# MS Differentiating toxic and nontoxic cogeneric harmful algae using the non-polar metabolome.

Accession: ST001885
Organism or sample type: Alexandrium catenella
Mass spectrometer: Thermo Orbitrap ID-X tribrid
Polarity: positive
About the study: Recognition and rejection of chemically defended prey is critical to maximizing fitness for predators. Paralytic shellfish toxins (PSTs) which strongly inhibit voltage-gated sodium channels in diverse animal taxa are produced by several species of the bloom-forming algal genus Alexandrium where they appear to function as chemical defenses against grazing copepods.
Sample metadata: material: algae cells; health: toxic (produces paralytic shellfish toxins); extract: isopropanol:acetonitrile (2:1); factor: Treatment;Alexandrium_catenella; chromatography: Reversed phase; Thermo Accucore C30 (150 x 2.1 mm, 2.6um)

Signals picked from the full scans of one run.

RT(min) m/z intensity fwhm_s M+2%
5.40 856.666 2.9e6 5 19
5.40 623.504 1.1e6 4 13
5.40 756.635 6.9e5 5 -
5.40 1299.047 4.0e5 4 44
5.40 908.740 3.7e5 4 -
5.41 641.514 2.8e6 4 8
5.41 313.274 2.2e6 6 -
5.41 1588.021 5.8e5 4 89
5.41 921.538 4.7e5 6 -
5.41 1040.669 4.1e5 5 -
5.42 928.533 3.4e6 4 12
5.42 924.525 3.2e6 4 -
5.42 800.625 2.3e6 5 -
5.42 947.514 1.7e6 5 25
5.42 1850.057 1.1e6 4 -
5.42 1566.039 1.0e6 4 92
5.42 632.525 7.6e5 6 -
5.42 970.590 5.4e5 5 -
5.42 881.543 4.8e5 5 -
5.42 1611.097 4.2e5 4 61
5.42 848.640 4.1e5 3 -
5.43 907.522 3.5e6 4 9
5.43 1026.653 2.8e6 5 35
5.43 940.551 8.7e5 6 -
5.44 385.274 5.6e5 4 -
5.44 948.671 5.3e5 17 -
5.44 993.701 4.8e5 8 -
5.44 311.237 3.5e5 7 -
5.44 1446.087 3.5e5 5 -
5.45 868.535 2.9e6 4 -
5.45 779.565 2.6e6 5 14
5.45 1330.018 2.1e6 4 49
5.45 339.289 1.9e6 6 -
5.45 649.519 1.0e6 5 -
5.45 173.448 4.9e5 6 -
5.45 1325.063 4.8e5 4 51
5.45 1614.037 4.3e5 3 86
5.46 939.548 9.1e5 7 -
5.46 1592.055 7.9e5 4 69
5.46 923.554 7.6e5 4 -
5.46 802.641 5.3e5 5 -
5.46 923.517 4.9e5 5 -
5.46 1351.078 4.3e5 2 35
5.46 941.552 3.7e5 6 -
5.46 1028.659 3.7e5 2 -
5.47 667.530 2.1e6 5 17
5.47 1356.034 2.1e6 4 50
5.47 846.625 7.6e5 7 -
5.47 992.697 5.8e5 9 -
5.47 1070.823 4.1e5 5 45
5.47 1042.792 3.7e5 4 30
5.48 452.483 2.9e6 6 5
5.48 757.499 5.2e5 6 -
5.48 539.587 5.1e5 7 -
5.48 904.631 3.7e5 6 -
5.49 711.567 8.0e5 5 -
5.50 705.486 8.2e5 6 20
5.50 1012.724 7.7e5 4 19
5.50 994.627 3.5e5 4 -
5.50 918.682 1.1e6 6 18
5.50 1082.802 8.3e5 4 33
5.50 889.511 7.6e5 4 16
5.50 946.713 5.8e5 4 -
5.50 1096.817 5.3e5 6 -
5.50 1040.755 5.2e5 5 24
5.50 1281.961 4.6e5 4 38
5.50 768.650 3.9e5 6 -
5.50 754.635 3.6e5 6 -
5.51 638.514 1.5e6 5 13
5.51 815.559 7.4e5 4 17
5.51 838.635 7.3e5 4 -
5.51 923.637 4.1e5 5 -
5.53 615.438 1.4e6 5 9
5.53 910.677 9.5e5 5 17
5.53 938.708 8.2e5 5 22
5.54 980.755 1.4e6 5 21
5.54 994.771 8.0e5 6 25
5.54 479.392 5.6e5 17 -
5.55 478.498 5.1e5 4 -
5.55 1078.807 3.7e5 6 36
5.58 750.559 5.4e5 18 -
5.59 864.714 4.1e5 4 18
5.62 563.465 1.0e6 5 5
5.62 1103.940 4.0e5 3 34
5.64 1129.955 1.2e6 4 33
5.64 570.621 5.6e5 7 -
5.64 503.491 5.5e5 7 -
5.64 808.609 5.0e5 6 22
5.64 554.598 4.0e5 7 -
5.65 526.567 1.3e6 7 -
5.66 962.011 7.1e5 5 -
5.66 930.679 5.4e5 6 21
5.67 549.488 2.0e6 5 9
5.67 657.468 8.2e5 6 10
5.67 871.786 7.7e5 6 22
5.67 1069.982 6.1e5 5 30
5.67 605.454 5.1e5 4 -
5.67 339.289 4.7e5 4 -
5.67 1094.729 4.4e5 3 24
5.67 567.498 3.8e5 4 -
